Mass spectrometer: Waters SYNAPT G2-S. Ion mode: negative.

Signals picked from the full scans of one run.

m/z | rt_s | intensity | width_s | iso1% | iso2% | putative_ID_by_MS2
513.232 | 310 | 5.7e3 | 13 | - | - |
387.165 | 310 | 4.9e3 | 16 | - | - |
229.017 | 310 | 4.4e3 | 25 | - | - |
492.187 | 310 | 2.4e3 | 20 | - | - |
493.167 | 310 | 2.1e3 | 12 | - | - |
345.154 | 315 | 1.1e5 | 15 | 14 | - |
243.123 | 315 | 3.3e4 | 15 | - | - | C12H19O5-
265.105 | 315 | 1.5e4 | 15 | - | - |
413.141 | 315 | 1.1e4 | 15 | - | - |
245.048 | 315 | 4.0e3 | 12 | - | - |
481.128 | 315 | 2.1e3 | 15 | - | - |
185.118 | 315 | 2.1e3 | 15 | - | - |
273.170 | 318 | 1.4e4 | 16 | 19 | - |
477.102 | 318 | 1.0e4 | 20 | 22 | - |
455.154 | 318 | 5.6e3 | 12 | - | - |
355.103 | 318 | 4.1e3 | 16 | 19 | - |
174.956 | 318 | 3.8e3 | 76 | - | - |
479.227 | 318 | 3.4e3 | 12 | - | - |
499.084 | 318 | 3.4e3 | 25 | - | - |
396.110 | 318 | 2.7e3 | 16 | - | - |
361.149 | 318 | 2.5e3 | 25 | - | - |
341.157 | 318 | 2.5e3 | 25 | - | - |
477.136 | 318 | 2.2e3 | 20 | - | - |
377.084 | 318 | 2.1e3 | 23 | - | - |
437.108 | 326 | 1.8e4 | 13 | - | - |
285.043 | 326 | 3.3e3 | 16 | - | - |
429.173 | 326 | 2.6e3 | 20 | 27 | - |
405.175 | 330 | 3.7e3 | 12 | - | - |
221.079 | 335 | 5.4e3 | 28 | 11 | - |
112.986 | 335 | 3.3e3 | 45 | - | - |
193.050 | 335 | 2.4e3 | 16 | - | - |
385.168 | 335 | 2.3e3 | 16 | - | - |
199.097 | 338 | 7.1e3 | 16 | 11 | - |
439.160 | 343 | 2.1e5 | 20 | 20 | - | C21H27O10-
461.142 | 343 | 5.1e4 | 15 | 21 | - |
339.108 | 343 | 4.2e4 | 12 | - | - |
473.144 | 343 | 4.0e4 | 15 | 24 | - |
407.191 | 343 | 8.0e3 | 20 | 22 | 72 |
495.126 | 343 | 7.7e3 | 20 | - | - |
529.130 | 343 | 4.9e3 | 36 | - | - |
219.066 | 343 | 2.3e3 | 20 | - | - |
421.113 | 343 | 2.1e3 | 28 | - | - |
377.180 | 346 | 9.1e3 | 17 | - | - |
449.201 | 346 | 6.9e3 | 17 | - | - |
413.163 | 346 | 3.5e3 | 20 | - | - |
399.162 | 346 | 2.6e3 | 17 | - | - |
327.108 | 350 | 2.6e4 | 20 | - | - | C15H19O8-
383.170 | 350 | 8.1e3 | 20 | - | - |
401.145 | 350 | 4.3e3 | 20 | 20 | - |
385.186 | 350 | 3.9e3 | 25 | - | - |
155.108 | 350 | 3.5e3 | 45 | - | - |
353.087 | 350 | 3.4e3 | 20 | - | - |
297.043 | 350 | 2.7e3 | 36 | - | - |
347.171 | 355 | 5.0e4 | 20 | - | - |
245.139 | 355 | 7.4e3 | 17 | - | - |
385.149 | 355 | 4.8e3 | 17 | 17 | - |
415.158 | 355 | 4.5e3 | 20 | - | - |
427.159 | 355 | 4.5e3 | 33 | - | - |
541.226 | 355 | 2.4e3 | 25 | - | - |
198.114 | 358 | 1.0e5 | 17 | - | - |
283.119 | 358 | 4.2e4 | 17 | - | - |
396.112 | 358 | 2.4e4 | 17 | 17 | - |
243.124 | 358 | 1.2e4 | 17 | - | - |
287.150 | 358 | 5.7e3 | 12 | - | - |
355.049 | 358 | 3.1e3 | 25 | - | - |
409.148 | 358 | 2.7e3 | 32 | - | - |
495.222 | 363 | 1.1e6 | 13 | - | - |
541.264 | 363 | 2.0e5 | 17 | 24 | 8 |
413.216 | 363 | 2.1e4 | 17 | - | - |
345.155 | 363 | 1.9e4 | 17 | - | - |
527.285 | 363 | 4.9e3 | 41 | - | - |
179.072 | 363 | 2.3e3 | 17 | - | - |
445.207 | 366 | 2.1e4 | 17 | - | - |
213.023 | 366 | 1.6e4 | 25 | - | - |
183.103 | 366 | 1.5e4 | 20 | - | - |
317.124 | 366 | 9.8e3 | 17 | - | - |
439.160 | 366 | 8.5e3 | 17 | 23 | - |
361.150 | 366 | 8.0e3 | 17 | - | - |
263.128 | 366 | 3.8e3 | 33 | - | - |
443.191 | 366 | 2.9e3 | 33 | 28 | - |
269.176 | 366 | 2.6e3 | 20 | - | - |
363.202 | 366 | 2.4e3 | 20 | - | - |
387.202 | 371 | 7.6e4 | 15 | - | - |
411.202 | 371 | 3.8e4 | 15 | 24 | - |
383.153 | 371 | 2.3e4 | 24 | 22 | - | C19H27O6S-
201.113 | 371 | 2.3e4 | 15 | - | - |
477.234 | 371 | 1.9e4 | 15 | 25 | - |
431.227 | 371 | 1.2e4 | 15 | 23 | - |
377.182 | 371 | 8.2e3 | 15 | - | - |
223.096 | 371 | 5.3e3 | 20 | - | - |
403.161 | 371 | 4.7e3 | 24 | - | - |
499.215 | 371 | 4.2e3 | 20 | - | - |
426.196 | 371 | 4.2e3 | 24 | - | - |
479.190 | 371 | 3.1e3 | 15 | - | - |
320.154 | 371 | 2.9e3 | 24 | - | - |
533.166 | 371 | 2.6e3 | 34 | - | - |
399.164 | 371 | 2.2e3 | 25 | - | - |
425.144 | 371 | 2.1e3 | 45 | - | - |
539.250 | 375 | 7.3e5 | 12 | 25 | - |
462.177 | 375 | 3.6e4 | 20 | 25 | - |
431.192 | 375 | 2.2e4 | 17 | 21 | - |
607.236 | 375 | 1.7e4 | 20 | - | - |
509.239 | 375 | 1.4e4 | 17 | 31 | - |
429.212 | 375 | 8.6e3 | 32 | 26 | - |
609.251 | 375 | 8.4e3 | 29 | 30 | - |
179.108 | 375 | 7.6e3 | 24 | - | - |
507.209 | 375 | 6.5e3 | 15 | - | - |
497.240 | 375 | 5.6e3 | 25 | - | - |
246.075 | 375 | 4.2e3 | 24 | 29 | - |
358.133 | 375 | 3.8e3 | 41 | - | - |
577.227 | 375 | 3.7e3 | 29 | - | - |
357.156 | 375 | 3.4e3 | 15 | - | - |
261.075 | 375 | 3.0e3 | 17 | - | - |
447.223 | 375 | 2.5e3 | 37 | - | - |
521.239 | 375 | 2.5e3 | 32 | - | - |
359.135 | 375 | 2.4e3 | 29 | - | - |
473.202 | 375 | 2.3e3 | 17 | - | - |
337.093 | 375 | 2.3e3 | 17 | - | - |
425.182 | 378 | 4.6e4 | 15 | 23 | - |
389.181 | 378 | 2.4e4 | 15 | 19 | - |
385.169 | 378 | 1.5e4 | 15 | 28 | - |
451.124 | 378 | 1.1e4 | 20 | - | - |
213.113 | 378 | 1.1e4 | 20 | - | - |
447.163 | 378 | 9.1e3 | 20 | - | - |
267.124 | 378 | 6.9e3 | 20 | - | - |
503.249 | 378 | 5.8e3 | 15 | - | - |
411.165 | 378 | 4.7e3 | 24 | 16 | - |
477.213 | 378 | 3.8e3 | 29 | - | - |
548.307 | 378 | 3.1e3 | 20 | - | - |
165.092 | 378 | 2.9e3 | 24 | - | - |
213.149 | 378 | 2.8e3 | 15 | - | - |
235.095 | 378 | 2.7e3 | 20 | - | - |
475.218 | 378 | 2.2e3 | 42 | - | - |
433.207 | 383 | 1.5e5 | 17 | 19 | - | C20H33O10-
327.145 | 383 | 6.9e4 | 17 | 15 | - |
387.165 | 383 | 2.9e4 | 17 | 20 | - |
273.171 | 383 | 2.9e4 | 17 | 15 | - |
455.190 | 383 | 2.4e4 | 17 | 20 | - |
341.124 | 383 | 2.1e4 | 17 | - | - |
525.269 | 383 | 1.5e4 | 41 | - | - |
409.112 | 383 | 4.8e3 | 17 | - | - |
395.131 | 383 | 4.0e3 | 17 | - | - |
643.369 | 383 | 3.7e3 | 13 | - | - |
271.121 | 383 | 3.5e3 | 29 | - | - |
287.149 | 383 | 2.2e3 | 20 | - | - |
423.164 | 383 | 2.1e3 | 25 | - | - |
352.086 | 387 | 7.2e5 | 12 | 14 | - | C16H18NO6S-
272.129 | 387 | 3.2e5 | 12 | 14 | - |
481.243 | 387 | 1.6e5 | 17 | 23 | - |
511.254 | 387 | 9.0e4 | 17 | 27 | - |
319.139 | 387 | 1.8e4 | 32 | - | - |
549.230 | 387 | 7.9e3 | 17 | - | - |
437.181 | 387 | 5.8e3 | 12 | - | - |
453.174 | 387 | 4.8e3 | 42 | - | - |
415.233 | 387 | 3.9e3 | 32 | - | - |
469.170 | 387 | 3.6e3 | 20 | - | - |
345.170 | 387 | 2.4e3 | 12 | - | - |
405.176 | 387 | 2.3e3 | 34 | - | - |
524.216 | 387 | 2.1e3 | 34 | - | - |
343.139 | 392 | 1.7e5 | 13 | 15 | 2 |
175.025 | 392 | 3.2e4 | 20 | 6 | - |
113.024 | 392 | 2.4e4 | 20 | 5 | - |
411.126 | 392 | 2.1e4 | 13 | 18 | - | C17H24NaO10-
167.108 | 392 | 1.3e4 | 17 | - | - |
511.288 | 392 | 1.2e4 | 17 | - | - |
303.181 | 392 | 3.4e3 | 25 | - | - |
424.142 | 392 | 3.1e3 | 29 | - | - |
463.253 | 392 | 3.0e3 | 17 | - | - |
269.139 | 392 | 2.6e3 | 20 | - | - |
255.160 | 392 | 2.5e3 | 34 | - | - |
403.196 | 392 | 2.1e3 | 36 | - | - |
479.227 | 395 | 2.1e4 | 17 | 29 | - |
385.168 | 395 | 1.4e4 | 17 | - | - |
429.176 | 395 | 1.2e4 | 17 | - | - |
523.254 | 395 | 1.0e4 | 20 | 38 | - |
225.113 | 395 | 5.9e3 | 17 | - | - |
640.331 | 395 | 4.4e3 | 25 | - | - |
229.144 | 395 | 4.0e3 | 25 | - | - |
377.217 | 395 | 3.7e3 | 20 | - | - |
333.206 | 395 | 3.3e3 | 24 | - | - |
350.164 | 395 | 3.1e3 | 17 | - | - |
373.185 | 395 | 2.8e3 | 24 | - | - |
385.186 | 395 | 2.5e3 | 20 | - | - |
451.158 | 395 | 2.3e3 | 20 | - | - |
505.264 | 400 | 3.3e4 | 15 | 27 | - |
435.221 | 400 | 2.0e4 | 12 | 24 | - |
509.274 | 400 | 2.0e4 | 20 | 28 | - |
483.258 | 400 | 1.4e4 | 29 | 27 | - |
215.129 | 400 | 5.6e3 | 12 | - | - |
626.355 | 400 | 3.9e3 | 20 | - | - |
488.191 | 400 | 3.2e3 | 15 | - | - |
407.279 | 400 | 2.3e3 | 49 | - | - |
401.180 | 400 | 2.0e3 | 57 | - | - |
305.160 | 404 | 6.3e4 | 17 | - | - |
441.175 | 404 | 1.1e4 | 17 | - | - |
465.247 | 404 | 9.0e3 | 17 | 27 | - |
300.126 | 404 | 7.3e3 | 12 | - | - |
487.253 | 404 | 6.5e3 | 37 | 27 | - |
643.367 | 404 | 5.0e3 | 17 | 30 | - |
413.180 | 404 | 4.9e3 | 37 | 32 | - |
201.113 | 404 | 4.9e3 | 20 | - | - |
483.185 | 404 | 2.9e3 | 17 | - | - |
463.158 | 404 | 2.6e3 | 17 | - | - |
281.140 | 404 | 2.4e3 | 36 | - | - |
411.237 | 404 | 2.3e3 | 24 | - | - |
365.123 | 404 | 2.2e3 | 20 | - | - |
453.213 | 404 | 2.1e3 | 17 | - | - |
360.148 | 407 | 4.8e4 | 24 | 17 | - | C16H26NO6S-
329.160 | 407 | 2.6e4 | 25 | 15 | - |
526.246 | 407 | 2.4e4 | 12 | 41 | - |
435.222 | 407 | 2.1e4 | 12 | 23 | 7 |
461.219 | 407 | 1.7e4 | 20 | - | - |
427.196 | 407 | 1.5e4 | 20 | 27 | - |
497.237 | 407 | 1.2e4 | 20 | - | - |
507.221 | 407 | 6.8e3 | 20 | 31 | - |
532.310 | 407 | 6.0e3 | 24 | - | - |
193.035 | 407 | 5.7e3 | 53 | - | - |
315.180 | 407 | 5.7e3 | 12 | - | - |
459.221 | 407 | 4.2e3 | 42 | 27 | - |
583.310 | 407 | 3.1e3 | 15 | - | - |
451.197 | 407 | 2.4e3 | 15 | - | - |
405.212 | 407 | 2.1e3 | 15 | - | - |
227.129 | 412 | 2.0e4 | 12 | - | - |
467.264 | 412 | 1.0e4 | 13 | - | - |
481.205 | 412 | 8.7e3 | 17 | 28 | 11 |
249.111 | 412 | 5.1e3 | 12 | - | - |
457.205 | 412 | 4.8e3 | 29 | - | - |
367.139 | 412 | 4.6e3 | 17 | - | - |
611.342 | 412 | 4.4e3 | 17 | - | - |
462.284 | 412 | 4.3e3 | 17 | - | - |
419.192 | 412 | 2.9e3 | 17 | - | - |
232.059 | 412 | 2.7e3 | 24 | - | - |
331.175 | 415 | 2.5e6 | 17 | - | - | C16H27O7-
613.357 | 415 | 8.0e4 | 17 | - | - |
567.315 | 415 | 4.4e4 | 20 | - | - |
415.196 | 415 | 1.8e4 | 29 | 23 | - |
313.165 | 415 | 6.3e3 | 17 | - | - |
495.222 | 415 | 4.5e3 | 22 | - | - |
280.621 | 415 | 4.1e3 | 49 | 45 | - |
493.242 | 415 | 3.9e3 | 20 | 34 | - |
565.299 | 415 | 3.8e3 | 32 | 42 | - |
299.148 | 415 | 3.3e3 | 24 | - | - |
271.154 | 415 | 3.2e3 | 32 | - | - |
625.356 | 415 | 2.7e3 | 33 | - | - |
239.129 | 415 | 2.1e3 | 17 | - | - |
511.289 | 420 | 3.5e5 | 17 | 26 | - |
417.212 | 420 | 1.1e5 | 17 | 19 | - |
367.157 | 420 | 4.1e4 | 13 | - | - |
345.155 | 420 | 1.9e4 | 17 | - | - |
439.194 | 420 | 1.5e4 | 17 | 21 | - |
461.238 | 420 | 1.3e4 | 17 | 19 | 59 |
579.277 | 420 | 1.0e4 | 29 | - | - |
389.180 | 420 | 7.1e3 | 20 | - | - |
392.205 | 420 | 5.5e3 | 32 | - | - |
491.227 | 420 | 4.4e3 | 29 | - | - |
497.273 | 420 | 4.0e3 | 29 | 24 | - |
287.611 | 420 | 4.0e3 | 20 | 31 | - |
483.220 | 420 | 2.5e3 | 25 | - | - |
509.201 | 420 | 2.1e3 | 24 | - | - |
528.262 | 424 | 7.8e4 | 17 | 28 | 7 |
443.154 | 424 | 7.8e4 | 12 | - | - |
229.144 | 424 | 2.7e4 | 17 | - | - |
627.372 | 424 | 6.4e3 | 20 | 37 | - |
251.127 | 424 | 5.9e3 | 17 | - | - |
495.257 | 424 | 4.5e3 | 20 | 46 | - |
238.077 | 424 | 4.2e3 | 25 | 24 | - |
551.247 | 424 | 4.0e3 | 20 | - | - |
223.133 | 424 | 3.5e3 | 12 | - | - |
279.123 | 424 | 2.6e3 | 20 | - | - |
289.106 | 424 | 2.3e3 | 12 | - | - |
471.222 | 424 | 2.1e3 | 17 | - | - |
465.247 | 429 | 6.7e5 | 12 | 23 | - |
413.216 | 429 | 7.3e4 | 15 | 21 | - |
533.234 | 429 | 4.2e4 | 12 | - | - |
455.227 | 429 | 8.7e3 | 15 | 29 | - |
245.067 | 429 | 4.8e3 | 20 | 29 | - |
431.227 | 429 | 4.0e3 | 29 | - | - |
253.144 | 429 | 3.5e3 | 24 | - | - |
241.144 | 429 | 3.3e3 | 15 | - | - |
463.253 | 429 | 3.1e3 | 20 | - | - |
535.242 | 429 | 2.8e3 | 24 | - | - |
378.100 | 432 | 4.6e4 | 12 | - | - | C18H20NO6S-
499.289 | 432 | 3.2e3 | 17 | - | - |
353.232 | 432 | 2.4e3 | 24 | 22 | - |
448.305 | 436 | 2.8e5 | 15 | - | - | C26H42NO5-
369.173 | 436 | 2.1e5 | 15 | 17 | 6 |
471.240 | 436 | 6.1e4 | 24 | - | - |
516.292 | 436 | 2.1e4 | 28 | 28 | - |
224.061 | 436 | 1.4e4 | 28 | 24 | - |
607.346 | 436 | 8.7e3 | 15 | - | - |
473.240 | 436 | 6.3e3 | 20 | - | - |
446.289 | 441 | 2.6e5 | 13 | - | - | C26H40NO5-
514.276 | 441 | 2.1e4 | 17 | 35 | - |
489.268 | 441 | 2.0e4 | 17 | 26 | - |
419.227 | 441 | 1.6e4 | 17 | 20 | - |
511.252 | 441 | 8.9e3 | 17 | 29 | - |
608.347 | 441 | 7.1e3 | 20 | - | - |
611.377 | 441 | 4.7e3 | 25 | - | - |
183.139 | 441 | 2.7e3 | 32 | - | - |
567.315 | 444 | 3.0e4 | 12 | - | - |
467.261 | 444 | 8.4e3 | 17 | - | - |
315.180 | 444 | 5.5e3 | 21 | - | - |
255.160 | 444 | 5.1e3 | 17 | 16 | - |
431.227 | 444 | 4.8e3 | 17 | - | - |
445.242 | 444 | 3.2e3 | 28 | 29 | - |
471.258 | 449 | 3.4e3 | 16 | - | - |
243.159 | 449 | 2.8e3 | 21 | - | - |
512.267 | 452 | 4.7e4 | 16 | 31 | - | C26H43NO7S [M-H]-
395.206 | 452 | 1.7e4 | 20 | 21 | - |
441.211 | 452 | 6.9e3 | 20 | - | - |
227.129 | 452 | 6.0e3 | 20 | - | - |
421.225 | 452 | 4.3e3 | 23 | 19 | - |
477.260 | 452 | 3.0e3 | 32 | - | - |
411.201 | 452 | 3.0e3 | 16 | - | - |
535.252 | 452 | 2.8e3 | 16 | - | - |
473.274 | 460 | 4.2e3 | 16 | - | - |
381.227 | 460 | 2.6e3 | 16 | - | - |
333.169 | 464 | 2.8e3 | 28 | - | - |
288.619 | 469 | 4.3e3 | 36 | 29 | - |
257.176 | 469 | 2.5e3 | 25 | - | - |
397.222 | 477 | 1.1e4 | 25 | 23 | - |
325.184 | 480 | 1.2e4 | 36 | 26 | 4 | C18H29O3S-
293.179 | 480 | 8.6e3 | 20 | 17 | 4 |
447.238 | 492 | 9.5e3 | 15 | - | - |
455.246 | 497 | 3.4e3 | 13 | - | - |
449.254 | 505 | 1.2e5 | 16 | 26 | - |
265.147 | 520 | 2.6e3 | 109 | - | - |
297.243 | 528 | 2.7e3 | 12 | - | - |
371.243 | 528 | 2.5e3 | 16 | - | - |
311.200 | 544 | 3.1e3 | 28 | - | - |
299.258 | 548 | 3.6e3 | 25 | 24 | - |
116.929 | 572 | 1.7e4 | 69 | - | - |
117.929 | 572 | 2.1e3 | 65 | - | - |
339.199 | 576 | 6.7e3 | 53 | 20 | 7 |
299.258 | 576 | 2.2e3 | 15 | - | - |
144.923 | 601 | 3.9e3 | 115 | - | - |
100.934 | 604 | 6.2e3 | 175 | - | - |
355.157 | 609 | 3.1e4 | 13 | 28 | - |
265.147 | 632 | 2.1e4 | 31 | 15 | 5 | C12H25O4S-
297.152 | 640 | 7.8e3 | 51 | 18 | - | C16H25O3S-
383.189 | 648 | 1.5e4 | 16 | 36 | - |
321.173 | 752 | 3.9e3 | 28 | 16 | 13 |
134.895 | 785 | 3.1e3 | 120 | - | - |
311.167 | 793 | 4.9e4 | 28 | 17 | 5 | C17H27O3S-
309.173 | 793 | 3.5e3 | 20 | 12 | - |
248.960 | 796 | 2.5e4 | 32 | 4 | - |
316.947 | 796 | 1.8e4 | 32 | 5 | 2 |
180.973 | 796 | 8.3e3 | 28 | - | - |
332.921 | 796 | 8.2e3 | 20 | 8 | - |
468.894 | 796 | 7.7e3 | 17 | 11 | - |
536.881 | 796 | 7.1e3 | 17 | 8 | 12 |
400.907 | 796 | 7.0e3 | 20 | 6 | - |
620.842 | 796 | 5.9e3 | 17 | 11 | - |
552.855 | 796 | 5.2e3 | 17 | 12 | - |
484.868 | 796 | 5.1e3 | 20 | - | - |
756.815 | 796 | 4.7e3 | 17 | - | - |
772.789 | 796 | 4.7e3 | 17 | - | - |
704.802 | 796 | 4.6e3 | 17 | - | - |
840.775 | 796 | 4.5e3 | 17 | - | - |
264.933 | 796 | 4.5e3 | 61 | - | - |
688.829 | 796 | 4.4e3 | 17 | 16 | - |
568.829 | 796 | 3.3e3 | 20 | 11 | - |
416.880 | 796 | 3.1e3 | 20 | - | - |
379.154 | 796 | 2.9e3 | 28 | - | - |
588.895 | 796 | 2.4e3 | 17 | 15 | - |
348.894 | 796 | 2.4e3 | 36 | - | - |
720.776 | 796 | 2.1e3 | 20 | - | - |
112.986 | 800 | 2.2e4 | 76 | 4 | 4 |
384.934 | 800 | 1.1e4 | 17 | 9 | - |
452.920 | 800 | 7.9e3 | 17 | 8 | - |
604.868 | 800 | 5.4e3 | 17 | 12 | 8 |
520.907 | 800 | 4.4e3 | 17 | - | - |
824.803 | 800 | 3.7e3 | 17 | 27 | - |
672.855 | 800 | 2.7e3 | 17 | - | - |
740.841 | 800 | 2.3e3 | 17 | - | - |
174.956 | 808 | 1.7e4 | 36 | - | - |
130.966 | 808 | 5.1e3 | 36 | - | - |
146.962 | 808 | 3.2e3 | 20 | - | - |
190.928 | 808 | 2.7e3 | 44 | - | - |
146.938 | 808 | 2.3e3 | 40 | - | - |
134.865 | 808 | 2.1e3 | 13 | - | - |
116.929 | 813 | 3.1e4 | 16 | - | - |
117.929 | 813 | 3.3e3 | 21 | - | - |
280.622 | 816 | 2.8e3 | 16 | 25 | - |
224.061 | 816 | 2.1e3 | 16 | 29 | - |
235.926 | 825 | 7.5e3 | 36 | 8 | 4 |
195.913 | 825 | 3.4e3 | 52 | - | - |
145.931 | 828 | 1.4e4 | 39 | - | - |
101.941 | 828 | 5.8e3 | 33 | - | - |
352.853 | 828 | 5.8e3 | 28 | 15 | 4 |
420.840 | 828 | 3.8e3 | 33 | 18 | 7 |
151.923 | 828 | 3.1e3 | 44 | - | - |
356.830 | 828 | 2.7e3 | 33 | 14 | - |
262.858 | 828 | 2.3e3 | 23 | - | - |
